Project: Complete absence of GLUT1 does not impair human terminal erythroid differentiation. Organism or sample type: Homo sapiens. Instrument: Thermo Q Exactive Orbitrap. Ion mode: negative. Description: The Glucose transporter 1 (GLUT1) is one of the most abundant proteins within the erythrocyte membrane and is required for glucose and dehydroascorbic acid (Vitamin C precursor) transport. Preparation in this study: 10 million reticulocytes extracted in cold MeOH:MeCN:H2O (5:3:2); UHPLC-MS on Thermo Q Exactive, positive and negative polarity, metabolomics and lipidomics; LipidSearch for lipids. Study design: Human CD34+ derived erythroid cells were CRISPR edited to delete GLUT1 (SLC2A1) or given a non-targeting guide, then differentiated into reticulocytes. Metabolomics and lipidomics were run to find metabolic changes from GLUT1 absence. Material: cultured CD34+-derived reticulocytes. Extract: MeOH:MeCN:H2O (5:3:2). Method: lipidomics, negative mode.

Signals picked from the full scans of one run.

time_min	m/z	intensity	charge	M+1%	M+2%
3.01	835.545	1.2e5	1	62	-
3.01	758.534	9.4e4	1	50	-
3.01	728.488	7.3e4	-	-	-
3.01	841.504	7.2e4	-	-	-
3.01	569.423	6.8e4	-	-	-
3.01	375.294	6.7e4	-	-	-
3.01	758.498	3.5e4	-	-	-
3.01	802.501	3.4e4	-	-	-
3.01	956.586	2.7e4	-	-	-
3.02	992.575	1.7e5	1	64	-
3.02	817.503	1.5e5	1	52	-
3.02	636.460	7.0e4	-	-	-
3.02	833.532	6.8e4	-	-	-
3.02	1089.563	6.5e4	1	75	-
3.02	633.486	4.6e4	-	-	-
3.02	888.597	3.8e4	-	-	-
3.02	785.555	3.7e4	-	-	-
3.02	168.002	2.5e4	-	-	-
3.02	315.145	2.2e4	-	-	-
3.02	255.219	1.8e4	-	-	-
3.03	774.494	1.5e5	1	45	-
3.03	756.517	1.4e5	1	41	-
3.03	752.488	1.3e5	1	48	-
3.03	461.364	9.6e4	1	36	-
3.03	757.916	9.1e4	2	69	-
3.03	927.535	6.8e4	1	72	-
3.03	912.559	4.2e4	-	-	-
3.03	717.471	3.8e4	-	-	-
3.03	330.292	3.8e4	-	-	-
3.03	890.614	3.3e4	-	-	-
3.03	825.549	2.6e4	-	-	-
3.03	883.654	2.5e4	-	-	-
3.03	295.228	2.0e4	-	-	-
3.04	854.498	2.0e5	1	61	-
3.04	793.503	1.6e5	1	64	-
3.04	463.265	4.6e4	-	-	-
3.04	828.576	4.3e4	1	63	-
3.04	323.296	2.6e4	-	-	-
3.04	760.547	2.5e4	-	-	-
3.04	329.161	2.3e4	-	-	-
3.04	127.050	2.0e4	-	-	-
3.04	1151.706	6.8e4	-	-	-
3.04	657.496	3.1e4	-	-	-
3.05	704.315	1.4e5	-	-	-
3.05	1050.617	1.3e5	1	71	-
3.05	711.457	8.7e4	1	33	-
3.05	634.446	6.5e4	1	44	-
3.05	443.247	4.6e4	-	-	-
3.05	780.483	4.0e4	-	-	-
3.05	838.562	3.3e4	-	-	-
3.05	767.486	3.3e4	-	-	-
3.05	215.009	3.0e4	-	-	-
3.05	837.557	2.8e4	-	-	-
3.05	594.123	2.4e4	-	-	-
3.05	145.086	2.1e4	-	-	-
3.06	778.503	1.9e5	1	49	-
3.06	329.288	1.7e5	-	-	-
3.06	824.509	1.5e5	-	-	-
3.06	844.571	1.2e5	1	69	-
3.06	743.485	1.1e5	-	-	-
3.06	867.519	9.9e4	1	63	-
3.06	881.520	6.8e4	-	-	-
3.06	396.348	5.9e4	-	-	-
3.06	638.419	5.7e4	-	-	-
3.06	226.145	2.9e4	-	-	-
3.06	231.087	2.3e4	-	-	-
3.07	455.248	1.8e5	1	37	-
3.07	557.422	9.9e4	-	-	-
3.07	650.477	8.1e4	-	-	-
3.07	701.286	6.2e4	-	-	-
3.07	928.630	2.3e4	-	-	-
3.08	814.561	1.3e5	-	-	-
3.08	714.508	1.2e5	1	45	-
3.08	818.590	9.8e4	-	-	-
3.08	742.503	4.9e4	-	-	-
3.08	756.482	3.4e4	-	-	-
3.08	875.145	2.3e4	-	-	-
3.09	840.576	1.2e5	-	-	-
3.09	842.591	9.1e4	1	44	-
3.09	806.534	8.6e4	-	-	-
3.09	736.492	7.8e4	-	-	-
3.09	808.550	6.8e4	1	49	-
3.09	907.536	6.0e4	-	-	-
3.09	391.305	5.6e4	-	-	-
3.09	804.518	5.3e4	1	56	-
3.09	942.605	5.0e4	-	-	-
3.09	787.570	4.8e4	-	-	-
3.09	732.516	4.4e4	-	-	-
3.09	830.590	3.4e4	-	-	-
3.09	215.128	2.2e4	-	-	-
3.11	740.522	1.9e5	1	33	-
3.11	961.605	1.8e5	1	57	-
3.11	937.581	1.5e5	-	-	-
3.11	882.587	1.4e5	1	41	-
3.11	777.576	1.3e5	1	49	-
3.11	757.551	9.4e4	-	-	-
3.11	449.294	9.4e4	-	-	-
3.11	882.528	8.1e4	-	-	-
3.11	848.598	6.6e4	-	-	-
3.11	866.592	5.2e4	1	53	-
